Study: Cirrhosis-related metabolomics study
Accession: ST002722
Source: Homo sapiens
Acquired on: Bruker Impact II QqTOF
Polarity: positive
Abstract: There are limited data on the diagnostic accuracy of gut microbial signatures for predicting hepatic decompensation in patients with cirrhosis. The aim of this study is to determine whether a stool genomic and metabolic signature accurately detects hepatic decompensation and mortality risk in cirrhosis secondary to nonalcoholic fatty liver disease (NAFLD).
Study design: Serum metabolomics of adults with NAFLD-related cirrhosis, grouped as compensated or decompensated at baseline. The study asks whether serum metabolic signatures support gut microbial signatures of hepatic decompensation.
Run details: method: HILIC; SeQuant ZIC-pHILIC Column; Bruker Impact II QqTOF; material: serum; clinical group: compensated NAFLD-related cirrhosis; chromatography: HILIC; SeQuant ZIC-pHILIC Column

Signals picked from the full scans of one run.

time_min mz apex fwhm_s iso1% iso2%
11.61 234.096 6.7e2 6 - -
11.67 125.071 4.8e2 8 - -
11.68 304.161 1.5e3 9 - -
11.68 159.050 5.6e2 8 - -
11.70 276.154 1.8e3 8 - -
11.70 124.087 5.5e2 13 - -
11.70 141.039 4.3e2 5 - -
11.71 328.141 5.5e2 5 - -
11.73 120.065 5.4e2 14 - -
11.74 83.021 7.1e2 20 - -
11.74 217.037 5.4e2 9 - -
11.74 204.122 4.2e2 7 - -
11.78 212.095 5.5e2 15 - -
11.79 295.113 3.8e2 7 - -
11.80 81.031 4.2e2 8 - -
11.81 141.040 7.9e2 5 - -
11.83 223.073 4.4e2 5 - -
11.87 159.050 6.2e2 22 - -
11.87 116.986 4.1e2 4 - -
11.90 733.337 6.8e2 10 - -
11.98 263.013 1.4e3 15 - -
12.03 246.206 2.5e3 277 - -
12.03 282.120 4.7e2 7 - -
12.05 124.087 5.8e2 16 - -
12.10 111.074 6.4e2 6 - -
12.12 102.128 5.2e2 16 - -
12.14 119.090 6.0e2 9 - -
12.19 228.195 6.1e2 8 - -
12.20 111.074 7.4e2 24 - -
12.23 298.052 1.3e3 12 - -
12.30 733.331 5.3e2 35 - -
12.30 81.031 5.8e2 6 - -
12.32 86.096 4.1e2 5 - -
12.40 106.086 4.2e2 3 - -
12.42 228.196 5.1e2 10 - -
12.46 175.028 5.3e2 4 - -
12.46 247.208 5.1e2 13 - -
12.51 158.996 7.2e2 17 - -
12.53 241.031 7.5e2 33 - -
12.58 200.040 9.7e2 22 - -
12.63 311.146 9.7e2 47 - -
12.63 333.126 6.2e2 15 - -
12.64 83.022 1.2e3 26 - -
12.64 125.071 9.3e2 22 - -
12.67 108.056 1.3e3 30 - -
12.69 159.049 4.4e2 12 - -
12.71 147.076 2.2e3 9 - -
12.76 312.201 6.0e2 6 - -
12.79 535.507 8.1e2 6 - -
12.79 478.011 1.4e3 6 - -
12.79 707.997 1.4e3 7 - -
12.79 937.983 1.1e3 7 - -
12.79 295.168 1.0e3 9 - -
12.79 116.001 9.8e2 7 - -
12.79 230.995 9.6e2 7 - -
12.79 822.993 9.2e2 7 - -
12.79 363.016 6.1e2 6 - -
12.79 121.072 5.1e2 10 - -
12.82 311.199 1.8e3 14 - -
12.82 593.002 1.6e3 7 - -
12.82 248.021 1.2e3 7 - -
12.82 135.024 9.6e2 9 - -
12.82 482.965 5.3e2 7 - -
12.82 942.938 4.8e2 7 - -
12.84 137.983 1.5e3 15 - -
12.84 314.222 6.1e2 6 - -
12.85 128.070 5.7e2 9 - -
12.87 102.128 4.3e2 17 - -
12.90 212.095 8.8e2 16 - -
12.90 294.154 8.1e2 10 - -
12.90 623.944 5.0e2 5 - -
12.91 116.071 8.5e2 14 - -
12.91 641.951 6.8e2 9 - -
12.91 344.135 6.0e2 6 - -
12.92 130.049 1.5e3 12 - -
12.95 142.938 4.6e2 6 - -
12.98 228.196 6.1e2 15 - -
12.98 106.086 5.3e2 8 - -
12.98 247.211 5.2e2 20 - -
13.04 311.146 7.5e2 13 - -
13.04 81.031 5.6e2 9 - -
13.04 623.943 4.2e2 6 - -
13.09 264.218 4.8e2 3 - -
13.11 333.129 5.0e2 10 - -
13.11 733.334 4.8e2 8 - -
13.16 162.113 4.6e2 4 - -
13.17 159.049 5.3e2 3 - -
13.21 175.027 7.8e2 25 - -
13.21 116.986 3.9e2 6 - -
13.22 311.200 5.6e2 7 - -
13.24 125.071 7.8e2 19 - -
13.24 130.050 5.3e2 3 - -
13.26 264.215 4.8e2 3 - -
13.30 333.128 7.4e2 12 - -
13.31 147.076 5.8e2 13 - -
13.33 158.080 4.6e2 6 - -
13.34 158.996 4.7e2 6 - -
13.39 132.102 7.3e2 48 - -
13.40 125.071 6.8e2 10 - -
13.40 81.031 7.0e2 35 - -
13.47 102.127 5.4e2 5 - -
13.49 264.215 4.1e2 4 - -
13.50 175.028 9.2e2 4 - -
13.54 86.096 5.8e2 3 - -
13.54 315.233 4.5e2 11 - -
13.55 733.339 4.2e2 7 - -
13.56 132.102 4.5e2 15 - -
13.56 119.089 4.5e2 10 - -
13.57 102.128 5.8e2 4 - -
13.59 333.127 6.5e2 7 - -
13.63 116.070 6.8e2 28 - -
13.64 200.040 1.1e3 36 - -
13.73 311.200 7.1e2 12 - -
13.75 175.028 5.1e2 6 - -
13.76 217.037 4.5e2 4 - -
13.77 247.209 5.3e2 5 - -
13.78 114.066 2.4e3 62 - -
13.82 132.101 5.6e2 6 - -
13.83 130.049 4.5e2 3 - -
13.84 264.216 6.1e2 14 - -
13.87 311.200 5.5e2 8 - -
13.92 175.027 4.8e2 4 - -
13.94 158.996 5.6e2 8 - -
13.95 86.097 6.1e2 11 - -
13.95 119.090 7.6e2 8 - -
13.95 116.070 6.5e2 7 - -
13.97 132.102 5.4e2 12 - -
13.98 315.232 5.0e2 11 - -
13.98 733.329 6.3e2 9 - -
14.01 81.031 4.6e2 6 - -
14.03 125.071 6.3e2 17 - -
14.03 228.196 5.9e2 5 - -
14.04 130.049 5.2e2 5 - -
14.07 217.154 7.6e2 18 - -
14.11 158.996 5.3e2 10 - -
14.14 83.022 2.1e3 87 - -
14.17 81.031 4.7e2 6 - -
14.20 132.102 5.0e2 11 - -
14.21 224.112 1.5e3 21 - -
14.22 175.027 5.6e2 26 - -
14.23 102.128 5.9e2 12 - -
14.34 206.102 7.5e2 5 - -
14.34 158.996 5.8e2 17 - -
14.34 125.070 5.5e2 4 - -
14.40 81.031 6.9e2 14 - -
14.44 217.038 6.5e2 6 - -
14.44 247.209 5.3e2 7 - -
14.48 119.089 4.9e2 4 - -
14.49 102.128 4.9e2 5 - -
14.52 228.196 4.7e2 4 - -
14.55 264.217 5.0e2 10 - -
14.56 132.101 8.2e2 6 - -
14.59 116.986 3.7e2 6 - -
14.62 125.071 5.6e2 10 - -
14.63 311.201 6.5e2 18 - -
14.63 175.027 6.1e2 13 - -
14.68 200.040 6.2e2 8 - -
14.70 264.216 4.9e2 5 - -
14.70 175.027 8.6e2 9 - -
14.72 130.086 7.4e2 18 - -
14.72 315.232 4.9e2 7 - -
14.76 116.071 6.4e2 10 - -
14.79 733.335 5.2e2 6 - -
14.79 388.228 4.7e2 5 - -
14.80 176.146 6.1e2 11 - -
14.81 158.996 4.9e2 16 - -
14.82 155.973 6.7e2 35 - -
14.85 132.102 5.2e2 5 - -
14.85 170.093 6.0e2 9 - -
14.89 177.008 4.2e2 4 - -
14.90 228.196 5.8e2 11 - -
14.90 264.215 5.4e2 5 - -
14.90 200.043 4.8e2 3 - -
14.92 311.199 6.5e2 12 - -
14.92 217.037 4.6e2 3 - -
14.92 125.071 3.9e2 4 - -
14.95 158.996 4.7e2 23 - -
14.97 188.139 6.4e2 11 - -
15.04 147.112 6.2e2 10 - -
15.04 132.101 5.4e2 5 - -
15.06 228.194 4.5e2 9 - -
15.11 311.199 6.0e2 11 - -
15.12 119.089 5.1e2 11 - -
15.12 434.073 4.9e2 7 - -
15.13 170.091 6.6e2 8 - -
15.13 116.986 4.6e2 8 - -
15.16 175.026 7.7e2 6 - -
15.16 173.985 4.9e2 7 - -
15.18 116.070 8.9e2 17 - -
15.23 86.096 5.1e2 10 - -
15.25 217.038 4.7e2 6 - -
15.28 113.108 6.1e2 13 - -
15.29 131.088 9.1e2 11 - -
15.29 343.231 5.5e2 10 - -
15.31 205.091 5.5e2 3 - -
15.31 277.013 3.9e2 6 - -
15.32 116.107 7.9e2 14 - -
15.34 321.249 1.3e3 9 - -
15.37 183.110 2.0e3 16 - -
15.37 434.069 4.5e2 11 - -
15.37 144.101 1.1e3 14 - -
15.37 84.081 8.9e2 14 - -
15.37 158.996 6.7e2 5 - -
15.39 147.113 5.8e2 8 - -
15.44 191.138 1.4e3 14 - -
15.44 132.101 7.1e2 18 - -
15.54 158.996 5.0e2 11 - -
15.55 228.195 5.9e2 11 - -
15.58 311.199 6.8e2 4 - -
15.60 177.007 5.3e2 3 - -
15.61 81.031 5.9e2 7 - -
15.61 315.231 5.1e2 16 - -
15.64 175.027 5.9e2 33 - -
15.68 617.325 4.8e2 6 - -
15.69 111.055 5.1e2 7 - -
15.69 331.147 1.7e3 21 - -
15.69 173.984 5.3e2 5 - -
15.69 247.209 4.5e2 7 - -
15.71 311.202 5.6e2 7 - -
15.75 102.128 4.8e2 3 - -
15.79 125.071 5.0e2 10 - -
15.88 86.096 4.2e2 4 - -
15.89 162.076 5.4e2 5 - -
15.89 277.013 4.5e2 9 - -
15.91 102.127 6.2e2 6 - -
15.92 132.102 4.9e2 10 - -
15.92 157.974 4.4e2 8 - -
15.93 158.996 4.6e2 11 - -
15.95 317.131 5.8e2 9 - -
16.02 189.134 1.3e3 10 - -
16.06 164.073 6.7e2 12 - -
16.09 119.090 5.1e2 12 - -
16.10 102.091 1.0e3 17 - -
16.10 337.173 7.6e2 13 - -
16.13 101.107 1.6e3 17 - -
16.13 477.270 1.2e3 15 - -
16.13 112.076 8.3e2 12 - -
16.13 623.377 1.3e3 12 - -
16.13 102.055 9.7e2 23 - -
16.13 358.199 8.1e2 20 - -
16.13 170.095 8.0e2 17 - -
16.18 315.201 9.6e2 14 - -
16.18 645.354 6.2e2 11 - -
16.21 493.244 5.3e2 10 - -
16.21 191.076 4.8e2 13 - -
16.21 315.199 1.1e3 15 - -
16.26 158.996 4.9e2 10 - -
16.28 119.089 8.2e2 8 - -
16.28 128.071 5.4e2 12 - -
16.31 175.027 6.2e2 15 - -
16.33 567.933 8.3e2 21 - -
16.36 550.906 1.8e3 16 - -
16.36 337.172 1.5e3 19 - -
16.41 279.203 2.1e3 11 - -
16.41 311.201 5.4e2 15 - -
16.51 277.012 4.8e2 7 - -
16.52 132.102 4.5e2 12 - -
16.58 287.169 6.3e2 14 - -
16.58 138.053 5.2e2 17 - -
16.62 71.068 6.7e2 10 - -
16.64 435.223 8.1e2 16 - -
16.67 144.112 5.9e2 7 - -
16.70 119.089 6.3e2 16 - -
16.70 116.089 1.4e3 8 - -
16.72 337.173 7.5e2 9 - -
16.74 321.224 6.3e2 13 - -
16.74 277.015 4.6e2 5 - -
16.75 125.070 5.1e2 8 - -
16.77 309.163 6.8e2 6 - -
16.77 177.061 6.2e2 29 - -
16.77 277.012 5.9e2 16 - -
16.79 177.006 5.9e2 9 - -
16.84 274.187 2.0e3 14 - -
16.85 155.974 1.3e3 35 - -
16.85 315.231 5.6e2 5 - -
16.85 337.169 5.1e2 3 - -
16.86 311.200 5.3e2 5 - -
16.88 161.128 6.1e2 4 - -
16.89 86.097 3.9e2 6 - -
16.92 116.986 5.9e2 4 - -
16.95 175.027 6.0e2 15 - -
16.95 83.021 1.9e3 12 - -
16.98 349.230 1.5e3 6 - -
16.99 393.195 5.9e2 7 - -
16.99 125.070 4.9e2 7 - -
17.03 371.212 1.9e3 8 - -
17.03 292.197 1.4e3 10 - -
17.08 140.068 2.0e3 15 - -
17.08 130.097 1.5e3 14 - -
17.08 82.026 9.0e2 9 - -
17.09 404.973 2.1e3 9 - -
17.09 240.966 1.7e3 12 - -
17.09 177.060 1.1e3 30 - -
17.09 344.986 8.2e2 12 - -
17.13 179.090 1.7e3 16 - -
17.13 508.988 6.5e2 60 - -
17.13 341.067 5.4e2 12 - -
17.18 629.101 1.8e3 18 - -
17.18 821.994 1.8e3 9 50 -
17.18 547.095 1.7e3 18 - -
17.18 301.085 1.5e3 21 - -
17.18 465.091 1.5e3 18 - -
17.18 623.995 1.5e3 30 - -
17.18 862.998 1.4e3 12 56 -
17.18 706.502 1.0e3 51 - -
17.18 986.006 7.7e2 48 - -
17.18 128.953 6.6e2 34 - -
17.24 135.003 6.5e2 54 - -
17.29 870.004 2.6e3 51 - -
17.29 747.507 1.5e3 21 - -
17.29 829.504 1.5e3 51 - -
17.29 591.000 6.8e2 30 - -
17.29 556.995 6.4e2 24 - -
17.29 861.347 4.9e2 21 - -
17.34 911.505 1.3e3 45 - -
17.34 888.684 6.8e2 27 - -
17.39 255.986 2.2e3 54 - -
17.39 866.017 1.1e3 36 - -
17.39 838.352 1.1e3 21 - -
17.39 970.350 9.8e2 39 - -
17.39 163.033 8.8e2 48 - -
17.39 919.519 7.9e2 33 - -
17.39 975.693 7.2e2 30 - -
17.39 912.997 7.0e2 30 - -
17.39 970.685 6.5e2 36 - -
17.39 915.676 6.3e2 39 - -
17.39 201.009 5.9e2 30 - -
17.39 625.985 5.6e2 30 - -
17.39 833.674 4.9e2 42 - -
17.44 948.024 1.4e3 30 - -
17.44 975.023 1.4e3 39 - -
17.44 205.005 1.4e3 39 - -
17.44 1002.351 1.4e3 33 - -
17.44 898.362 1.1e3 30 - -
17.44 1003.026 9.0e2 36 - -
17.44 943.012 8.3e2 54 - -
17.44 997.680 7.7e2 30 - -
17.49 975.355 1.2e3 36 - -
17.49 82.034 1.0e3 54 - -
17.49 925.690 1.0e3 33 - -
17.49 764.007 7.4e2 21 - -
17.49 433.160 6.6e2 30 - -
17.49 597.187 4.9e2 21 - -
17.54 952.358 2.3e3 30 25 -
17.54 979.692 2.3e3 24 92 -
17.54 897.689 1.9e3 36 97 -
17.54 920.346 1.6e3 21 - -
17.54 815.679 1.1e3 24 90 -
17.54 948.012 1.1e3 39 - -
17.54 244.953 8.7e2 45 - -
17.54 948.362 7.1e2 30 - -
17.54 119.007 6.9e2 34 - -
17.54 866.351 6.9e2 39 - -
17.54 447.020 6.7e2 33 - -
17.54 515.305 5.1e2 21 - -
17.59 353.006 2.4e3 42 - -
17.59 556.010 2.2e3 36 34 -
17.59 952.009 1.9e3 45 61 -
17.59 925.361 1.8e3 27 - -
17.59 952.693 1.6e3 30 - -
17.59 870.691 1.6e3 30 - -
17.59 666.999 1.4e3 45 - -
17.59 920.688 1.3e3 36 - -
17.59 893.356 1.2e3 36 - -
17.59 953.028 1.1e3 33 - -
17.59 1002.686 1.1e3 33 - -
17.59 788.351 9.8e2 36 - -
17.59 815.692 9.7e2 33 103 -
17.59 789.995 8.1e2 42 - -
17.59 529.021 8.1e2 30 - -
17.59 921.018 7.8e2 36 - -
17.59 861.013 7.3e2 39 - -
17.59 420.993 6.9e2 51 - -
17.59 543.982 6.6e2 45 - -
17.59 893.684 6.3e2 39 - -
17.59 679.205 6.2e2 21 - -
17.59 871.999 4.8e2 27 - -
17.59 994.995 4.7e2 21 - -
17.59 256.987 4.6e2 18 - -
17.59 83.047 4.4e2 51 - -
17.64 590.003 2.5e3 48 38 -
17.64 870.353 2.4e3 27 20 -
17.64 755.011 2.1e3 45 - -
17.64 104.980 2.0e3 45 - -
17.64 947.685 1.9e3 33 - -
17.64 893.018 1.6e3 33 - -
17.64 600.021 1.3e3 30 - -
17.64 871.020 1.2e3 33 - -
17.64 748.999 1.2e3 48 - -
17.64 838.345 1.2e3 21 - -
17.64 283.013 9.6e2 39 - -
17.64 269.204 6.3e2 24 - -
17.64 943.350 6.2e2 18 - -
17.64 788.691 6.2e2 24 - -
17.64 146.018 6.1e2 34 - -
17.64 783.679 5.8e2 39 - -
17.64 490.961 5.6e2 24 - -
17.64 611.026 4.9e2 30 - -
17.69 865.681 1.3e3 39 - -
17.69 788.505 1.3e3 39 63 -
